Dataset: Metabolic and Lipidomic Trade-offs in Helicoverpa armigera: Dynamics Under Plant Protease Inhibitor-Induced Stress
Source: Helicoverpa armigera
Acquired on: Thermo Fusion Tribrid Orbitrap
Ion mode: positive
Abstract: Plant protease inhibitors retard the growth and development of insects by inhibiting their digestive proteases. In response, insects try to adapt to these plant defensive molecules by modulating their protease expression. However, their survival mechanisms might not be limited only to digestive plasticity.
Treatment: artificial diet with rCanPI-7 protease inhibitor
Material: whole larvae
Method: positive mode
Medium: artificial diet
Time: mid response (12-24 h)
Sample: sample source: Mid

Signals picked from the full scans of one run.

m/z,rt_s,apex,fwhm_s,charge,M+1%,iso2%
535.379,834,1.3e5,11,-,-,-
722.667,836,6.7e5,9,1,41,-
907.738,836,5.3e5,13,-,-,-
908.740,836,5.0e5,11,-,-,-
769.633,836,2.4e5,13,-,-,-
717.601,836,2.3e5,7,1,33,-
822.635,836,1.6e5,16,-,-,-
844.707,836,1.4e5,7,-,-,-
964.854,836,1.4e5,18,-,-,-
946.773,836,1.3e5,9,-,-,-
826.672,836,1.1e5,9,-,-,-
741.660,836,1.0e5,7,-,-,-
430.914,836,9.8e4,20,-,-,-
743.617,836,9.3e4,15,-,-,-
336.311,836,6.1e4,11,-,-,-
789.686,838,1.1e6,22,-,-,-
928.797,838,6.0e5,24,1,61,-
834.720,838,3.2e5,15,-,-,-
812.714,838,2.1e5,13,1,73,-
831.696,838,1.5e5,16,-,-,-
678.677,838,8.9e4,9,-,-,-
465.143,838,6.6e4,25,-,-,-
828.708,839,6.3e5,16,1,60,-
957.826,839,1.5e5,25,-,-,-
881.744,839,1.4e5,14,-,-,-
956.830,839,1.3e5,24,-,-,-
311.185,839,1.2e5,11,-,-,-
744.554,839,1.2e5,25,-,-,-
983.279,839,1.1e5,14,-,-,-
638.609,839,1.1e5,20,-,-,-
920.814,841,1.1e6,22,-,-,-
821.663,841,1.0e6,11,1,52,-
916.851,841,6.6e5,12,1,69,-
819.718,841,5.8e5,11,-,-,-
980.279,841,3.8e5,9,-,-,-
965.858,841,1.1e5,22,-,-,-
786.697,841,9.5e4,13,-,-,-
665.461,841,8.8e4,24,-,-,-
618.518,841,8.2e4,14,-,-,-
281.248,841,7.2e4,18,-,-,-
911.711,843,7.6e5,18,1,69,24
963.722,843,4.1e5,11,1,38,-
989.739,843,3.3e5,14,1,52,-
222.694,843,2.7e5,14,-,-,-
229.197,843,2.5e5,18,-,-,-
229.201,843,1.6e5,16,-,-,-
222.697,843,1.5e5,16,-,-,-
229.448,843,1.5e5,14,-,-,-
411.362,843,1.5e5,11,-,-,-
222.944,843,1.5e5,14,-,-,-
908.623,843,1.3e5,13,-,-,-
489.315,843,1.2e5,24,2,76,-
885.696,843,1.2e5,18,-,-,-
222.948,843,1.1e5,16,-,-,-
979.711,843,1.0e5,18,-,-,-
229.452,843,9.9e4,16,-,-,-
634.541,843,8.3e4,29,-,-,-
854.724,845,8.8e5,18,1,80,27
937.727,845,5.8e5,20,1,65,-
899.770,845,4.8e5,13,-,-,-
891.732,845,4.2e5,16,-,-,-
609.619,845,3.2e5,11,-,-,-
890.715,845,2.3e5,9,1,60,-
726.661,845,2.3e5,16,1,44,-
1054.878,845,2.2e5,18,1,71,-
1028.862,845,2.1e5,13,1,71,-
295.227,845,1.3e5,113,-,-,-
487.379,845,1.1e5,74,-,-,-
537.536,845,9.1e4,24,-,-,-
577.520,845,9.1e4,14,-,-,-
778.608,845,8.7e4,12,-,-,-
1125.715,845,8.0e4,14,-,-,-
772.627,845,7.7e4,11,-,-,-
846.735,847,1.2e5,11,-,-,-
969.823,847,1.1e5,11,-,-,-
217.184,847,5.9e4,7,-,-,-
847.679,848,9.2e5,14,1,55,-
752.677,848,6.2e5,14,1,51,26
852.767,848,3.8e5,14,1,83,28
947.767,848,3.1e5,12,1,60,-
967.699,848,2.5e5,9,1,77,-
915.685,848,2.0e5,7,1,73,-
784.652,848,1.6e5,9,-,-,-
369.351,848,1.4e5,11,-,-,-
854.456,848,1.4e5,7,-,-,-
223.687,848,1.3e5,11,-,-,-
591.608,848,1.3e5,9,-,-,-
953.696,848,1.2e5,16,-,-,-
223.690,848,9.8e4,7,-,-,-
468.390,848,9.6e4,24,-,-,-
886.700,848,7.7e4,16,-,-,-
742.538,848,7.4e4,14,-,-,-
910.751,850,5.8e5,11,1,39,-
511.328,850,1.4e5,22,-,-,-
801.686,850,1.3e5,14,-,-,-
283.175,850,5.9e4,24,-,-,-
835.680,852,7.7e5,9,1,64,-
909.750,852,4.5e5,9,-,-,-
666.640,852,3.4e5,9,-,-,-
616.567,852,2.7e5,7,-,-,-
809.665,852,2.5e5,9,-,-,-
887.711,854,5.7e5,7,1,64,-
885.766,854,5.4e5,7,-,-,-
872.739,854,5.1e5,5,-,-,-
930.813,856,9.7e5,21,-,-,-
931.815,856,9.2e5,12,-,-,-
947.849,856,4.8e5,9,1,36,-
949.787,856,2.7e5,7,-,-,-
920.773,857,6.1e5,17,-,-,-
211.183,859,4.3e5,12,-,-,-
897.855,861,7.2e5,12,-,-,-
1000.819,861,4.7e5,12,-,-,-
970.845,861,4.3e5,19,-,-,-
875.770,861,3.8e5,12,-,-,-
888.859,862,1.1e6,7,-,-,-
224.445,862,8.4e5,12,-,-,-
889.847,862,8.2e5,7,-,-,-
463.146,862,5.0e5,159,-,-,-
217.687,862,3.9e5,12,-,-,-
922.786,866,1.1e6,14,-,-,-
880.796,866,9.9e5,15,-,-,-
917.701,866,9.6e5,10,-,-,-
969.714,866,7.7e5,12,1,63,-
922.829,866,5.9e5,16,-,-,-
910.786,869,1.0e6,12,1,78,-
933.832,869,8.7e5,10,-,-,-
932.828,869,7.2e5,17,-,-,-
934.786,875,1.1e6,14,1,48,-
851.710,875,9.4e5,16,-,-,-
855.744,875,8.9e5,12,-,-,-
694.671,875,8.5e5,12,1,67,-
865.178,875,7.0e5,12,-,-,-
218.442,876,1.1e6,14,-,-,-
224.949,876,8.5e5,12,-,-,-
218.445,876,8.2e5,14,-,-,-
938.817,876,5.2e5,14,-,-,-
211.687,876,3.6e5,14,-,-,-
960.802,880,8.6e5,14,-,-,-
940.832,880,3.8e5,14,-,-,-
782.724,883,7.2e5,9,-,-,-
972.861,885,8.8e5,9,1,50,-
218.949,890,6.7e5,15,-,-,-
852.784,892,1.0e6,12,-,-,-
879.801,892,8.6e5,12,-,-,-
202.078,892,7.7e5,17,-,-,-
936.802,892,7.5e5,20,-,-,-
225.202,892,7.2e5,14,-,-,-
225.450,892,7.0e5,15,-,-,-
905.816,892,5.6e5,12,-,-,-
963.820,892,4.6e5,15,-,-,-
212.192,892,2.9e5,12,-,-,-
941.833,893,3.9e5,12,-,-,-
218.699,895,1.1e6,15,-,-,-
949.864,895,6.3e5,29,-,-,-
974.876,897,9.3e5,19,1,89,-
882.511,897,6.2e5,12,-,-,-
867.161,897,5.8e5,12,-,-,-
962.819,897,5.8e5,19,-,-,-
225.453,897,4.6e5,14,-,-,-
853.728,898,1.1e6,15,1,52,-
810.756,898,9.1e5,12,1,82,-
1001.895,900,6.5e5,8,-,-,-
1000.891,900,6.4e5,10,-,-,-
940.832,902,4.6e5,13,-,-,-
844.680,903,3.4e5,82,-,-,-
877.869,905,6.7e5,20,-,-,-
938.818,905,5.0e5,19,1,94,-
964.835,905,5.0e5,17,1,86,-
876.709,905,4.5e5,20,-,-,-
857.749,905,4.2e5,19,-,-,-
212.698,905,2.0e5,22,-,-,-
212.946,905,2.0e5,15,-,-,-
219.199,907,1.0e6,20,2,27,-
219.449,907,5.7e5,17,-,-,-
551.504,907,2.7e5,15,-,-,-
219.202,909,6.9e5,15,-,-,-
225.703,909,6.0e5,17,-,-,-
907.831,909,4.3e5,12,-,-,-
219.453,909,4.3e5,15,-,-,-
225.953,909,3.9e5,15,-,-,-
877.884,909,3.3e5,10,-,-,-
225.957,909,3.2e5,15,-,-,-
212.695,909,2.4e5,15,-,-,-
225.706,910,4.2e5,15,-,-,-
933.789,910,3.4e5,19,-,-,-
222.418,910,1.4e5,12,-,-,-
910.914,912,2.8e5,12,-,-,-
885.566,912,2.6e5,12,-,-,-
222.415,912,1.8e5,12,-,-,-
869.155,914,4.9e5,15,-,-,-
884.550,914,4.7e5,15,-,-,-
902.749,915,7.6e5,15,-,-,-
976.890,915,6.9e5,20,1,47,-
902.734,915,4.8e5,12,-,-,-
949.744,915,3.9e5,10,1,72,-
869.758,915,3.5e5,12,1,46,-
975.760,915,2.0e5,22,-,-,-
934.790,915,1.9e5,28,-,-,-
895.774,917,3.8e5,14,-,-,-
1002.905,919,9.5e5,14,1,85,-
884.805,919,2.1e5,14,-,-,-
886.823,920,6.3e5,25,-,-,-
968.862,920,3.8e5,16,-,-,-
876.882,920,2.5e5,10,-,-,-
921.790,920,2.3e5,10,-,-,-
990.906,922,1.4e5,18,-,-,-
605.551,924,4.1e5,16,-,-,-
219.702,924,2.7e5,18,-,-,-
219.706,924,2.3e5,14,-,-,-
226.210,924,2.3e5,12,-,-,-
940.832,924,2.3e5,12,1,83,-
226.457,924,1.9e5,16,-,-,-
1042.914,924,1.9e5,16,-,-,-
555.353,924,1.6e5,14,-,-,-
219.953,924,1.6e5,14,-,-,-
904.885,926,8.3e5,16,-,-,-
905.766,926,2.9e5,11,-,-,-
226.206,926,2.8e5,18,-,-,-
878.896,926,2.7e5,14,-,-,-
904.915,926,2.5e5,12,-,-,-
579.536,926,2.2e5,9,-,-,-
526.432,926,1.4e5,23,-,-,-
878.766,927,7.1e5,12,-,-,-
878.882,927,3.2e5,20,-,-,-
930.904,927,2.6e5,14,-,-,-
1153.011,927,2.6e5,21,1,88,-
1179.028,927,2.3e5,20,1,93,-
904.750,927,2.1e5,18,-,-,-
931.796,927,1.8e5,11,-,-,-
1060.985,927,1.7e5,16,1,69,-
1004.921,929,6.1e5,18,1,63,31
905.782,929,4.8e5,18,-,-,-
887.827,929,3.7e5,23,-,-,-
951.758,929,2.4e5,18,-,-,-
977.776,931,3.4e5,20,1,54,-
978.908,931,2.4e5,20,-,-,-
1087.002,931,2.3e5,9,1,95,-
930.778,931,1.3e5,9,-,-,-
804.780,931,9.7e4,13,-,-,-
1113.014,931,7.8e4,14,-,-,-
982.881,933,9.9e5,16,1,73,-
961.821,933,7.0e5,18,1,68,-
867.822,933,6.1e5,14,1,35,-
912.837,933,2.4e5,12,1,82,-
1030.939,933,9.8e4,18,-,-,-
922.791,933,9.7e4,22,-,-,-
1045.763,933,9.4e4,13,-,-,-
1126.995,933,8.7e4,16,-,-,-
857.758,934,2.2e5,14,1,73,-
856.813,934,1.6e5,7,1,53,-
899.749,934,1.5e5,9,-,-,-
475.406,934,1.3e5,25,-,-,-
666.619,934,1.0e5,7,-,-,-
830.797,934,6.7e4,16,-,-,-
584.474,934,5.3e4,136,-,-,-
936.807,936,7.9e5,23,-,-,-
923.805,936,6.1e5,14,1,65,-
897.792,936,3.3e5,11,-,-,-
949.819,936,2.4e5,11,1,50,-
925.762,936,1.7e5,18,1,56,-
1018.937,936,1.0e5,15,1,79,-
1102.020,936,9.2e4,11,-,-,-
887.792,936,8.1e4,25,-,-,-
369.352,936,8.0e4,11,-,-,-
888.839,938,6.1e5,22,1,80,-
862.823,938,3.0e5,13,1,53,-
1181.042,938,2.8e5,13,1,94,-
975.836,938,2.2e5,9,1,66,-
1129.011,938,1.9e5,18,1,106,-
429.373,938,1.4e5,28,1,40,-
847.759,938,1.2e5,29,-,-,-
570.458,938,1.1e5,133,-,-,-
836.808,938,1.0e5,9,-,-,-
1075.000,938,1.0e5,11,-,-,-
512.416,938,8.7e4,13,-,-,-
816.649,938,8.7e4,55,-,-,-
1058.969,938,8.2e4,26,-,-,-
1101.015,938,8.1e4,18,-,-,-
1010.912,940,9.9e5,18,1,79,-
1155.027,940,4.5e5,15,1,63,-
914.854,940,4.5e5,22,1,77,-
883.843,940,2.5e5,11,-,-,-
927.780,940,1.7e5,18,1,55,-
996.896,940,1.5e5,15,1,77,-
979.787,940,1.5e5,16,-,-,-
1044.928,940,7.5e4,18,-,-,-
967.747,940,7.1e4,20,-,-,-
906.901,942,3.2e5,13,-,-,-
1005.806,942,2.2e5,16,1,78,-
233.214,942,1.6e5,13,-,-,-
233.218,942,1.0e5,13,-,-,-
226.710,942,9.7e4,18,-,-,-
233.465,942,9.3e4,16,-,-,-
468.390,942,7.8e4,136,-,-,-
1032.827,942,6.9e4,18,-,-,-
233.469,942,6.7e4,16,-,-,-
892.678,942,6.3e4,28,-,-,-
226.961,942,5.2e4,15,-,-,-
226.964,942,4.9e4,11,-,-,-
1089.016,944,1.5e5,13,1,91,-
995.779,944,9.2e4,9,1,69,-
1097.963,944,6.1e4,16,-,-,-
1071.949,944,5.8e4,11,-,-,-
1160.986,944,4.1e4,15,-,-,-
1007.941,945,9.6e4,15,-,-,-
701.632,945,7.4e4,46,-,-,-
246.222,945,4.6e4,7,-,-,-
953.796,947,2.0e5,18,1,73,-
384.347,947,1.9e5,131,-,-,-
844.740,947,1.4e5,11,-,-,-
1031.823,947,1.2e5,16,-,-,-
1033.958,947,1.1e5,15,-,-,-
1059.973,947,8.8e4,15,-,-,-
820.740,947,8.2e4,15,-,-,-
941.373,947,7.4e4,13,-,-,-
861.774,947,7.4e4,43,-,-,-
784.491,947,4.7e4,20,-,-,-
1015.867,949,5.4e4,15,-,-,-
355.284,949,4.6e4,20,-,-,-
989.851,951,1.0e6,16,1,73,-
951.836,953,1.0e6,11,1,71,26
977.852,953,1.0e6,11,1,67,-
925.821,953,5.7e5,13,1,69,24
895.853,953,4.9e5,11,1,26,-
1183.057,953,2.6e5,11,1,87,36
1157.041,953,2.4e5,15,1,113,42
858.828,953,1.9e5,11,1,51,-
1132.030,953,1.7e5,11,-,-,-
832.813,953,1.7e5,16,1,54,25
1131.027,953,1.4e5,11,-,-,-
979.812,953,1.2e5,16,-,-,-
397.383,953,1.1e5,11,-,-,-
976.911,953,1.1e5,13,-,-,-
967.810,953,9.0e4,7,1,56,-
858.696,953,6.1e4,32,-,-,-
1103.031,953,5.8e4,13,-,-,-
377.326,953,4.7e4,114,-,-,-
1129.046,953,4.6e4,7,1,90,-
636.557,953,4.4e4,52,-,-,-
916.870,954,4.1e5,17,1,69,-
890.854,954,3.8e5,13,1,65,-
694.650,954,2.2e5,9,1,57,-
1003.867,954,1.8e5,11,1,60,-
842.664,954,1.1e5,57,-,-,-
1025.927,954,9.5e4,13,-,-,-
1161.999,954,7.3e4,11,1,87,-
385.351,954,6.2e4,109,-,-,-
1188.013,954,6.0e4,9,-,-,-
922.829,954,5.7e4,13,-,-,-
864.840,956,9.4e4,9,1,53,-
557.603,956,5.8e4,17,-,-,-
935.939,958,1.5e5,11,-,-,-
960.821,958,1.1e5,21,-,-,-
1007.819,958,9.6e4,7,-,-,-
423.777,958,5.3e4,26,-,-,-
1038.945,960,1.3e5,21,1,90,51
1033.838,960,1.2e5,15,1,87,-
1059.855,960,1.2e5,13,1,66,-
240.473,960,8.1e4,13,-,-,-
240.226,960,6.7e4,15,-,-,-
246.726,960,6.3e4,11,-,-,-
1023.811,960,6.1e4,13,-,-,-
991.926,960,5.9e4,11,-,-,-
233.722,960,5.3e4,11,-,-,-
1072.960,960,5.1e4,17,-,-,-
1050.830,960,4.8e4,8,-,-,-
910.872,962,5.4e5,11,1,23,-
1015.932,962,3.5e5,11,-,-,-
961.840,962,2.4e5,13,-,-,-
982.830,962,2.0e5,21,1,28,-
955.812,962,1.7e5,21,1,78,24
438.379,962,1.2e5,140,-,-,-
240.222,962,1.1e5,15,-,-,-
961.973,962,8.4e4,8,-,-,-
1024.815,962,8.1e4,10,-,-,-
1023.916,962,6.1e4,11,-,-,-
240.477,962,4.9e4,13,-,-,-
1124.991,962,4.4e4,17,1,89,-
330.264,962,4.2e4,37,-,-,-
895.810,962,4.2e4,11,-,-,-
246.730,962,4.1e4,11,-,-,-
1098.975,964,8.7e4,17,1,82,50
1101.827,964,7.9e4,15,-,-,-
952.127,964,4.7e4,10,-,-,-
336.311,964,4.5e4,26,-,-,-
953.852,968,1.0e6,13,1,55,22
1017.882,968,3.4e5,24,1,73,-
981.826,968,2.9e5,23,-,-,-
1007.844,968,1.7e5,17,1,79,-
428.385,968,1.2e5,127,1,31,-
860.844,968,1.2e5,15,1,69,-
1186.078,968,1.1e5,13,-,-,-
969.827,968,1.1e5,11,1,61,-
496.421,968,8.0e4,134,-,-,-
1133.039,968,7.3e4,22,-,-,-
855.742,968,7.0e4,70,-,-,-
1160.063,968,6.0e4,15,-,-,-
424.363,968,6.0e4,127,-,-,-
853.727,968,5.2e4,109,-,-,-
846.686,968,4.7e4,44,-,-,-
